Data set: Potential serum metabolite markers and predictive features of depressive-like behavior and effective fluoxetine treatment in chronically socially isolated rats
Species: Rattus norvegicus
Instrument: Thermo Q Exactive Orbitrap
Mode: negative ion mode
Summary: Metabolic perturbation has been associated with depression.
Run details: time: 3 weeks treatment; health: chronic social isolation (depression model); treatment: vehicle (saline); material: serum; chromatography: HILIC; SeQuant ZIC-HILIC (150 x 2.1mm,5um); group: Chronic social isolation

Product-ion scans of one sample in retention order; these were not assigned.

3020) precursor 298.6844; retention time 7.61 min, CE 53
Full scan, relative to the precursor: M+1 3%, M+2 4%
80.9173|100.0
298.6844|24.6

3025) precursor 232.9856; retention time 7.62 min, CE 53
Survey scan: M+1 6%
53.3925|12.6
60.2465|11.7
60.4486|11.1
65.8399|14.0
80.9173|100.0
82.1496|15.4
126.6529|13.0

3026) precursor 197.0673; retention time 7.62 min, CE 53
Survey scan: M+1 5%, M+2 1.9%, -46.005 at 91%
73.6338|70.1
79.9577|100.0
90.7175|76.2
160.3318|81.6
165.5438|70.0

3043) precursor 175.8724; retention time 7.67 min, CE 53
63.6480|7.8
69.7197|8.8
78.9192|100.0
143.1638|9.2

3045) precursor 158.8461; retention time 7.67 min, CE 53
78.9192|100.0
79.9079|4.4
158.8469|6.4

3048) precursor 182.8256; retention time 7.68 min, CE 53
53.9135|4.6
62.9470|5.0
69.0243|4.5
78.9191|79.5
80.9172|100.0
91.9739|5.4
94.1002|4.0
105.1115|4.8
182.8258|38.5

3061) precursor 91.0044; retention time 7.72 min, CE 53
63.0788|89.4
73.3933|100.0

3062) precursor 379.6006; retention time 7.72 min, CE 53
54.0635|6.4
80.9172|100.0
87.0207|8.1
91.9753|11.4
117.0583|7.4
298.6844|26.1

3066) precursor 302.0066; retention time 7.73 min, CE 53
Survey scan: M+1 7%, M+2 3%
58.0020|4.5
80.9173|100.0
91.9745|8.8
180.8648|4.5
222.7679|5.3
258.0107|5.0

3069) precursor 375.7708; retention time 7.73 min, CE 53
294.6886|100.0
296.6865|94.9

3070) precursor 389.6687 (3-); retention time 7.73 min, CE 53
80.9171|62.9
88.4235|10.9
91.9742|26.8
96.8516|11.9
113.0801|12.1
122.3605|13.2
210.3581|12.2
228.8270|48.3
230.8244|28.4
246.8372|100.0
248.8351|62.2
307.7456|37.1
309.7419|52.0
310.7511|28.7
340.5638|11.2
389.6699|40.5
508.0183|13.6
753.5325|13.6

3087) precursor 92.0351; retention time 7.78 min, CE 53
68.7065|14.3
74.2152|13.9
76.4070|15.6
81.4505|14.6
92.0353|100.0

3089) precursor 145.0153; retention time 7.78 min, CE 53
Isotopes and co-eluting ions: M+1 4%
57.0127|70.5
74.0098|67.8
91.9765|100.0
101.0254|92.8

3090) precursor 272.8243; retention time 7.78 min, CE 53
53.5439|26.9
54.5004|28.3
68.8981|30.3
70.5025|34.0
78.9192|100.0
87.1978|34.4
107.5852|38.4
109.5049|33.6
127.6825|40.9
195.4147|37.3

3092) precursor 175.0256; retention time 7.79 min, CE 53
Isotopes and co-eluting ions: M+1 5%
51.0225|33.4
53.0652|34.8
87.0094|100.0
136.8549|43.9

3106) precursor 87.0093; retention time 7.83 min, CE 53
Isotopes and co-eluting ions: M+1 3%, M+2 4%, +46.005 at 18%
87.0094|100.0

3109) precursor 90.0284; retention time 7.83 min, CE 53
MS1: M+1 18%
54.0581|2.9
60.9949|3.5
63.2798|3.0
86.2568|4.2
90.0285|100.0

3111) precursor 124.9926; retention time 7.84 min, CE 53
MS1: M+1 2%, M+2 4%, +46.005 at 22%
79.9578|100.0
94.9818|21.3
106.9821|6.1
124.9927|55.8

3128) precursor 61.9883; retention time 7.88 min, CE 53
61.9883|100.0

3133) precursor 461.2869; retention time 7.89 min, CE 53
78.9594|100.0
140.0131|5.3
461.2874|37.3

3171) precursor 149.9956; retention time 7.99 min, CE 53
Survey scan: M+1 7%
58.9592|31.3
71.1001|37.1
82.0072|47.2
95.0586|49.9
106.0060|80.8
113.9627|49.0
149.9954|100.0

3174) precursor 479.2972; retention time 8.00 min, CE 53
78.9594|100.0
91.9730|6.3
140.0130|5.5
281.2480|11.7
282.2522|33.8
479.2978|89.9

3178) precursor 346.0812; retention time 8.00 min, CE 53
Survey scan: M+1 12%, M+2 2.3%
53.7856|65.4
55.4006|67.0
64.5641|64.8
76.3324|73.2
79.0099|78.5
87.1444|76.2
109.3552|91.2
127.6575|69.3
136.3120|73.3
164.4425|89.9
268.3964|85.4
337.5220|100.0

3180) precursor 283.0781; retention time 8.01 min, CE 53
61.9883|34.5
71.9614|6.6
91.9768|8.4
108.0215|44.9
151.0272|100.0
213.9806|7.6

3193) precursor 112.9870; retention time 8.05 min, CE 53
54.5986|12.2
68.9957|100.0
91.9757|39.9

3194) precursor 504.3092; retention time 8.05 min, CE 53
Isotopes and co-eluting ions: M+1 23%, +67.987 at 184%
78.9595|100.0
91.9732|46.6
298.1201|27.7
347.9912|23.8
504.3091|64.2

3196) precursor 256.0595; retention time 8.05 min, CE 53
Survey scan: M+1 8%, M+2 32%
59.0206|30.9
72.9679|30.3
91.9757|100.0
115.1397|39.9
140.9165|37.8
159.0800|31.9
256.0605|52.1

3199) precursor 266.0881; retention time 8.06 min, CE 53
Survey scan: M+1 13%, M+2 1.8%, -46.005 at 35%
50.7508|81.5
59.3987|83.3
60.7899|87.5
69.8758|95.9
75.8101|97.3
82.6949|100.0
91.9741|92.0

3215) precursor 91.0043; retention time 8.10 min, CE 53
74.7643|100.0

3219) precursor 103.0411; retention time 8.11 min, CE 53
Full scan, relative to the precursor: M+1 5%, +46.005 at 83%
59.0137|42.2
72.9934|100.0
75.0091|77.3
91.9761|24.1

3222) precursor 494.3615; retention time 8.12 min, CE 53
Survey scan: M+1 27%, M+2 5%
78.9594|100.0
140.0128|6.1
494.3630|13.5

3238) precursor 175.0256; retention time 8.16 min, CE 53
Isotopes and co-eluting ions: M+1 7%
59.0168|29.8
87.0094|95.3
91.9738|100.0
161.8420|37.5

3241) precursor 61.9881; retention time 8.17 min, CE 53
61.9883|100.0

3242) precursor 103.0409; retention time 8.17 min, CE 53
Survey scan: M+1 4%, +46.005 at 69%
57.0343|59.7
59.0137|100.0
67.8822|23.4
73.0297|41.1
103.0410|73.9

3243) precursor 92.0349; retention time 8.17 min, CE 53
57.3300|7.8
67.2003|7.8
92.0353|100.0

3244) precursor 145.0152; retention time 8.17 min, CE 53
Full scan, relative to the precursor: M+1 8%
52.4394|60.9
68.4715|63.8
90.5794|73.2
91.8146|60.8
101.0252|100.0

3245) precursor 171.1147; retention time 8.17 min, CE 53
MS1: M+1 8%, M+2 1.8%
52.5233|15.3
75.5827|16.1
82.6617|18.3
84.8324|18.2
107.2765|17.0
108.0905|20.4
153.1044|100.0
171.1154|80.5

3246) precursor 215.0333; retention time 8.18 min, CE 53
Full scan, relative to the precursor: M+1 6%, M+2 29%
53.9783|86.5
87.9859|86.6
100.2827|100.0

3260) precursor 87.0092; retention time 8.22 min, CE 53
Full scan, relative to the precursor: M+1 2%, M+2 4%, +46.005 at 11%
53.4208|26.2
53.8174|20.7
54.2973|21.4
55.8069|23.7
57.5906|22.8
63.5767|21.8
87.0093|100.0

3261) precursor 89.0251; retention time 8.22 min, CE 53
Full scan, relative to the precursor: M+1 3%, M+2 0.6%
71.0140|2.8
87.0094|2.0
89.0251|100.0

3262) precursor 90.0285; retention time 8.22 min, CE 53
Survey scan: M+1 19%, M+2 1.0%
58.6658|3.1
63.7213|3.2
70.4237|3.3
90.0285|100.0

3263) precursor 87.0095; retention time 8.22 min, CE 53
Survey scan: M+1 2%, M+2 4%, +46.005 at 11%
60.5476|26.7
67.0769|24.0
69.7887|22.5
83.1651|22.8
87.0095|100.0

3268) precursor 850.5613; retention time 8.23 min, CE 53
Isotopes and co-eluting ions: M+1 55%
60.9043|2.8
78.9593|65.5
79.0088|3.3
81.8798|3.4
91.9754|15.6
106.1068|3.7
174.1699|4.0
255.2344|17.4
279.2333|12.5
292.2737|3.5
477.9448|3.9
662.9146|4.5
698.1814|4.0
790.5383|57.6
850.5619|100.0

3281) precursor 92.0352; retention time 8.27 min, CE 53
57.9596|12.0
63.0396|13.6
92.0354|100.0

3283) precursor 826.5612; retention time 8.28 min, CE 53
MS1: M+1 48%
59.0136|4.3
78.9593|100.0
91.9561|4.2
91.9735|8.5
255.2336|20.4
256.2365|16.3
767.5447|41.6

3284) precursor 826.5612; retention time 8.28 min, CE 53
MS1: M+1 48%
59.0136|4.8
78.9594|100.0
118.0024|5.2
138.0720|4.0
255.2338|16.8
256.2362|9.0
257.2416|7.9
279.2325|13.2
379.3579|4.7
630.7696|4.7
768.5523|41.3

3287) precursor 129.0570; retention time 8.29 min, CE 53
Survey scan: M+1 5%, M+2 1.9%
56.5709|17.8
74.5012|18.3
75.1731|19.6
80.2247|22.9
91.9758|100.0
119.1985|19.3
122.9005|22.0
123.2150|21.7

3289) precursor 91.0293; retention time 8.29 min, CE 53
73.3815|27.6
88.9107|26.9
91.0294|100.0

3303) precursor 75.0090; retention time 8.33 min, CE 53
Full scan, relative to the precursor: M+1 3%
56.2439|8.3
57.4340|9.4
63.5690|10.6
75.0091|100.0

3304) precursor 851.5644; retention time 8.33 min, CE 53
78.9595|81.8
88.8781|72.6
91.9721|100.0
181.0499|63.7
303.0569|69.7
460.9966|77.1
600.2443|68.8

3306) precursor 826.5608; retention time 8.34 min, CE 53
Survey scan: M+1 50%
78.9594|100.0
91.9753|12.9
92.0683|5.6
168.0444|7.0
255.2325|5.4
279.2334|43.4
281.2487|28.4
305.2482|5.8
768.5552|50.0

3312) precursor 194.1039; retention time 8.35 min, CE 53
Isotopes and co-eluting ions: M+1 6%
59.1188|64.8
63.8054|74.9
72.5388|79.0
73.0021|74.9
90.9162|91.1
90.9916|75.0
164.7096|100.0

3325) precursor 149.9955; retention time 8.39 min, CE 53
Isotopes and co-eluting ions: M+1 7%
53.8163|18.8
57.1123|17.4
62.4983|20.4
75.2189|21.1
90.7527|22.8
91.9743|100.0
107.7896|21.9
123.5384|25.5
149.9957|28.6

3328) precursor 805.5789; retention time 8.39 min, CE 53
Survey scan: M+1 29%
78.9595|76.2
255.2331|27.1
256.2367|13.4
279.2347|6.8
281.2495|41.0
282.2517|24.4
384.9196|5.8
435.1619|6.6
745.5596|40.6
805.5787|100.0

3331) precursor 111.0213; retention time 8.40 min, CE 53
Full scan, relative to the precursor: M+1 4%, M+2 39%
53.4359|6.6
60.3824|8.2
77.4562|8.0
78.1866|7.8
79.7128|7.5
80.1968|7.9
81.2480|8.0
84.6240|9.1
91.9731|19.2
111.0213|100.0

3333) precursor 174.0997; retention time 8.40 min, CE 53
75.0131|56.1
91.9763|30.9
116.0576|8.9
156.0765|100.0
174.0997|77.7

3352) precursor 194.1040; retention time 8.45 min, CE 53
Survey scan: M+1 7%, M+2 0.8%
63.8953|74.3
112.9270|88.2
128.1405|89.3
151.1438|100.0

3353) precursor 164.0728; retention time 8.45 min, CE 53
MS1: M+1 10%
50.9782|11.7
54.9853|12.3
72.0091|22.7
91.9765|20.6
117.0482|16.2
148.0496|100.0
151.1445|17.0

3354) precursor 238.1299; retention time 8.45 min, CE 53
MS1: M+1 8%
53.0744|17.7
89.0253|99.7
91.9737|100.0
101.1143|20.3
223.8517|23.1

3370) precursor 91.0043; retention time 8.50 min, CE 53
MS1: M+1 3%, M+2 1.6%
64.7573|93.9
75.8062|100.0

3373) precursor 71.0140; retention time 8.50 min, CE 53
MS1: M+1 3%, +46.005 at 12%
51.4770|17.9
71.0140|100.0

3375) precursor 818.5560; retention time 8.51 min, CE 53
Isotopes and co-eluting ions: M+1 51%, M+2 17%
61.9882|24.5
64.8877|11.3
78.9594|100.0
91.9709|13.0
91.9759|27.2
225.2490|11.3
255.2339|23.2
256.2357|14.1
277.2175|17.1
759.5379|38.3

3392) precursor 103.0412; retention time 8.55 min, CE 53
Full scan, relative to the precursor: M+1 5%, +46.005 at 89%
57.0344|54.4
59.0137|100.0
73.0298|21.3
87.9265|20.3
103.0412|99.2

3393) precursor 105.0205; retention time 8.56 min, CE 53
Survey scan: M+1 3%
59.0137|13.6
72.9934|33.8
75.0090|34.0
105.0207|100.0

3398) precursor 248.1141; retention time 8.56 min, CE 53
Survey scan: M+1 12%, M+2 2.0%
52.6174|74.0
60.2799|73.6
63.3935|75.6
82.0818|80.3
86.7791|79.2
91.9733|100.0
94.9275|94.3
102.1676|80.4
127.5807|93.2
135.8122|90.3
144.6087|83.0
191.6569|91.8
192.4220|88.6

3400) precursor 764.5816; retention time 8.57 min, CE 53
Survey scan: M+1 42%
74.9425|14.9
78.9593|100.0
80.9597|15.2
90.9051|15.9
91.9716|32.3
91.9775|29.2
126.9303|16.0
255.2333|93.0
512.6170|18.4
512.7114|18.8
628.6122|17.7
704.5510|20.8
764.5714|55.6

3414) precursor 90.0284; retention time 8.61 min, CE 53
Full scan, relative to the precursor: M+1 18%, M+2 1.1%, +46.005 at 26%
52.6002|3.0
69.5026|2.6
90.0285|100.0

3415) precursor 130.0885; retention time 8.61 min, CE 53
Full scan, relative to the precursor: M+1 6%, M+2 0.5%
53.5821|1.1
91.3779|1.0
104.2215|1.1
125.9190|1.3
130.0886|100.0

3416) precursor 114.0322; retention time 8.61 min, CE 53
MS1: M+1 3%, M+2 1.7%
52.1477|1.8
57.2620|1.4
59.0249|9.2
60.4143|1.6
71.0252|24.2
114.0323|100.0

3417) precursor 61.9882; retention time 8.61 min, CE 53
61.9883|100.0

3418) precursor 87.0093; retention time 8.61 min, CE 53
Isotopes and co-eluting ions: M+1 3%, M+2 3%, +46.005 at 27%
58.1999|19.7
64.6288|21.8
65.3497|19.0
70.6413|20.9
80.3402|20.1
84.1013|23.2
87.0095|100.0

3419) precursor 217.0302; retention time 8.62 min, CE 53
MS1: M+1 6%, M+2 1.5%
63.8953|66.1
66.4000|80.4
70.8038|72.4
73.4745|76.4
79.8902|84.6
81.5229|90.1
84.2296|74.6
84.4315|85.8
89.1524|77.3
91.9733|100.0
101.1836|75.8
198.5196|95.3

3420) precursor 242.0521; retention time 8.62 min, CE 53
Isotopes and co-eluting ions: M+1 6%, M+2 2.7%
68.9653|76.5
90.1193|80.6
106.8962|75.0
135.0714|100.0
166.0671|79.8
193.1814|87.2

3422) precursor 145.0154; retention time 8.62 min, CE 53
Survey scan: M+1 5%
53.0281|30.4
84.5950|40.2
85.1942|38.3
89.6959|31.8
101.0256|100.0
115.7914|35.2
